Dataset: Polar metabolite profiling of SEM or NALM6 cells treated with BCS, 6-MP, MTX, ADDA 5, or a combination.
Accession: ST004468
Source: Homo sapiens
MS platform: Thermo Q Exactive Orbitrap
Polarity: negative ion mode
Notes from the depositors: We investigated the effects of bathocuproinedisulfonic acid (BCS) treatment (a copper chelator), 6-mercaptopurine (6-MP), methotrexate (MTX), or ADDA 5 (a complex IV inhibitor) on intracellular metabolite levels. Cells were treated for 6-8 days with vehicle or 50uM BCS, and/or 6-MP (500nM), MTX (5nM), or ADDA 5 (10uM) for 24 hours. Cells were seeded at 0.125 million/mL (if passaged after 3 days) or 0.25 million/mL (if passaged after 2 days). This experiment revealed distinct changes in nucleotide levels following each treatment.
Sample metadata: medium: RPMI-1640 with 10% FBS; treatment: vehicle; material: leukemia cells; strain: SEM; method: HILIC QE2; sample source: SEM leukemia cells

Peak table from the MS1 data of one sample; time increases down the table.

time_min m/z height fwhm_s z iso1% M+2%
6.97 332.063 1.7e5 4 - - -
6.97 156.014 1.6e5 29 - - -
6.97 129.094 1.4e5 31 - - -
7.01 384.975 3.7e5 37 1 17 -
7.07 273.977 4.1e5 3 - - -
7.07 143.109 4.1e5 119 - - -
7.07 303.975 3.6e5 3 - - -
7.07 87.885 3.0e5 6 - - -
7.07 394.751 2.1e5 6 1 29 -
7.07 171.140 2.1e5 60 - - -
7.07 428.933 1.4e5 4 - - -
7.09 332.063 1.9e5 4 - - -
7.09 254.016 1.8e5 14 - - -
7.12 122.087 1.1e6 16 - - -
7.12 228.994 2.5e5 15 - - -
7.14 75.009 1.9e6 9 - - -
7.14 116.073 9.0e5 16 - - -
7.14 141.019 1.4e5 26 - - -
7.17 189.005 1.6e5 13 - - -
7.19 337.042 9.9e5 7 1 12 -
7.19 213.089 5.0e5 16 - - -
7.19 201.026 4.5e5 19 - - -
7.19 307.048 1.8e5 9 - - -
7.19 290.069 1.7e5 5 - - -
7.21 335.044 3.5e5 7 - - -
7.21 381.049 1.5e5 7 - - -
7.22 323.062 2.0e6 13 1 14 -
7.22 363.038 1.4e6 12 1 12 80
7.22 382.966 1.0e6 26 - - -
7.22 120.071 8.8e5 19 - - -
7.22 362.042 3.6e5 11 - - -
7.22 285.073 2.5e5 10 - - -
7.23 291.053 2.0e5 8 - - -
7.23 386.973 1.9e5 10 - - -
7.24 247.027 9.5e5 7 - - -
7.24 378.988 6.8e5 10 1 15 -
7.24 269.078 4.8e5 13 - - -
7.24 271.057 4.3e5 12 - - -
7.24 774.964 2.2e5 7 - - -
7.24 134.051 2.1e5 7 - - -
7.24 365.178 1.9e5 12 - - -
7.24 571.062 1.4e5 14 - - -
7.24 270.062 1.4e5 12 - - -
7.26 465.070 3.7e5 16 - - -
7.26 557.019 2.0e5 9 - - -
7.26 237.062 1.9e5 9 - - -
7.26 128.037 2.0e6 13 - - -
7.26 174.014 1.7e6 16 1 20 -
7.26 146.047 9.9e5 13 - - -
7.26 207.052 9.4e5 13 - - -
7.26 256.047 7.1e5 12 1 18 -
7.26 121.042 5.7e5 15 - - -
7.26 203.021 5.0e5 12 - - -
7.26 203.038 4.6e5 9 - - -
7.26 235.046 4.5e5 10 - - -
7.26 311.052 3.9e5 8 - - -
7.26 158.016 3.5e5 6 - - -
7.26 436.046 3.1e5 13 - - -
7.26 380.056 2.7e5 9 - - -
7.26 258.062 2.3e5 26 - - -
7.26 440.050 2.3e5 8 - - -
7.26 246.031 2.2e5 7 - - -
7.26 199.073 2.1e5 13 - - -
7.26 453.045 2.0e5 11 - - -
7.26 337.067 1.5e5 12 - - -
7.26 368.983 1.4e5 11 - - -
7.28 333.047 6.1e5 11 1 20 -
7.28 313.105 5.2e5 15 - - -
7.28 413.084 4.1e5 13 - - -
7.28 364.973 2.9e5 12 - - -
7.28 383.969 1.6e5 19 - - -
7.29 89.024 1.9e6 16 - - -
7.29 159.012 1.4e6 9 - - -
7.29 123.058 1.1e6 15 - - -
7.29 135.058 1.1e6 13 - - -
7.29 291.008 1.0e6 11 - - -
7.29 274.057 1.0e6 13 1 11 -
7.29 217.036 9.2e5 12 - - -
7.29 342.095 8.3e5 18 - - -
7.29 287.041 7.8e5 13 1 22 -
7.29 303.084 5.3e5 19 - - -
7.29 192.052 4.7e5 10 - - -
7.29 133.042 4.4e5 15 - - -
7.29 150.069 4.1e5 13 - - -
7.29 116.037 4.0e5 15 - - -
7.29 284.041 3.2e5 13 - - -
7.29 505.002 3.2e5 10 - - -
7.29 202.073 2.8e5 13 - - -
7.29 465.101 2.5e5 10 - - -
7.29 213.041 2.5e5 44 - - -
7.29 169.016 2.1e5 18 - - -
7.29 393.049 2.0e5 11 - - -
7.29 463.085 1.8e5 11 - - -
7.29 377.073 1.8e5 11 - - -
7.29 311.089 1.7e5 13 - - -
7.29 595.097 1.7e5 7 - - -
7.29 287.089 1.7e5 9 - - -
7.29 113.037 1.6e5 7 - - -
7.29 437.030 1.5e5 7 - - -
7.29 277.037 1.5e5 3 - - -
7.31 263.041 3.4e5 13 - - -
7.31 300.073 2.5e5 12 - - -
7.31 348.030 2.2e5 9 - - -
7.31 359.111 2.2e5 13 - - -
7.31 432.061 2.2e5 11 1 47 -
7.31 511.075 1.4e5 13 - - -
7.31 280.069 1.4e5 12 - - -
7.31 689.028 1.4e5 9 - - -
7.31 165.998 2.0e6 13 - - -
7.31 151.053 1.5e6 15 - - -
7.31 142.016 1.5e6 13 - - -
7.31 247.046 1.2e6 13 - - -
7.31 452.041 1.1e6 11 - - -
7.31 255.063 1.1e6 13 - - -
7.31 439.046 1.0e6 10 - - -
7.31 273.073 8.7e5 13 - - -
7.31 140.000 8.6e5 13 - - -
7.31 109.042 7.0e5 15 - - -
7.31 169.063 6.5e5 15 - - -
7.31 155.048 6.4e5 13 - - -
7.31 385.089 6.1e5 14 1 18 -
7.31 137.037 5.7e5 23 - - -
7.31 377.054 5.2e5 8 - - -
7.31 187.026 4.7e5 12 - - -
7.31 124.005 4.5e5 13 - - -
7.31 289.057 4.1e5 12 - - -
7.31 197.031 4.1e5 13 - - -
7.31 174.042 4.0e5 22 - - -
7.31 149.037 3.9e5 15 - - -
7.31 139.053 3.7e5 34 - - -
7.31 200.021 3.6e5 12 - - -
7.31 229.084 3.3e5 12 - - -
7.31 189.042 3.1e5 15 - - -
7.31 193.036 3.1e5 15 - - -
7.31 152.084 3.1e5 13 - - -
7.31 126.021 3.0e5 18 - - -
7.31 215.068 2.9e5 15 - - -
7.31 122.008 2.9e5 12 - - -
7.31 457.057 2.9e5 13 - - -
7.31 286.057 2.8e5 11 - - -
7.31 429.079 2.7e5 12 - - -
7.31 72.993 2.7e5 31 - - -
7.31 283.094 2.6e5 13 - - -
7.31 571.016 2.5e5 10 - - -
7.31 523.132 2.3e5 12 1 26 -
7.31 161.047 2.3e5 19 - - -
7.31 163.053 2.2e5 18 - - -
7.31 203.057 2.2e5 15 - - -
7.31 224.068 2.1e5 7 - - -
7.31 211.073 2.0e5 9 - - -
7.31 244.008 1.9e5 10 - - -
7.31 200.057 1.9e5 44 - - -
7.31 288.976 1.9e5 11 - - -
7.31 232.047 1.8e5 12 - - -
7.31 125.037 1.8e5 15 - - -
7.31 118.053 1.8e5 10 - - -
7.31 357.094 1.8e5 13 - - -
7.31 341.100 1.7e5 15 - - -
7.31 204.052 1.6e5 15 - - -
7.31 351.960 1.5e5 10 - - -
7.31 153.992 1.5e5 9 - - -
7.31 193.063 1.5e5 16 - - -
7.31 384.961 1.5e5 4 - - -
7.31 326.064 1.5e5 6 - - -
7.31 300.036 1.4e5 13 - - -
7.31 397.089 1.4e5 7 - - -
7.31 167.047 1.4e5 9 - - -
7.31 273.025 1.4e5 10 - - -
7.31 91.249 1.4e5 9 - - -
7.33 518.964 2.0e6 11 1 27 12
7.33 381.971 3.6e5 12 - - -
7.33 274.025 3.3e5 9 - - -
7.33 353.073 1.9e5 12 - - -
7.33 319.048 1.8e5 13 - - -
7.33 313.068 1.8e5 13 - - -
7.33 383.073 1.6e5 18 - - -
7.33 343.098 1.4e5 16 - - -
7.34 230.011 2.2e6 12 1 14 -
7.34 493.065 1.9e6 12 1 17 5
7.34 161.010 1.3e6 13 - - -
7.34 71.014 1.2e6 13 - - -
7.34 177.042 9.6e5 18 - - -
7.34 150.003 7.5e5 12 - - -
7.34 183.078 7.0e5 15 - - -
7.34 125.026 6.8e5 51 - - -
7.34 201.983 6.2e5 10 - - -
7.34 307.067 6.2e5 15 - - -
7.34 127.005 5.9e5 18 - - -
7.34 291.036 5.5e5 15 - - -
7.34 171.042 5.0e5 15 - - -
7.34 245.031 4.6e5 13 - - -
7.34 492.068 4.6e5 13 - - -
7.34 232.055 3.9e5 15 - - -
7.34 322.997 3.3e5 11 - - -
7.34 513.046 3.1e5 10 - - -
7.34 88.988 3.1e5 62 - - -
7.34 187.099 3.0e5 15 - - -
7.34 373.023 2.8e5 13 - - -
7.34 292.012 2.8e5 10 - - -
7.34 154.052 2.8e5 13 - - -
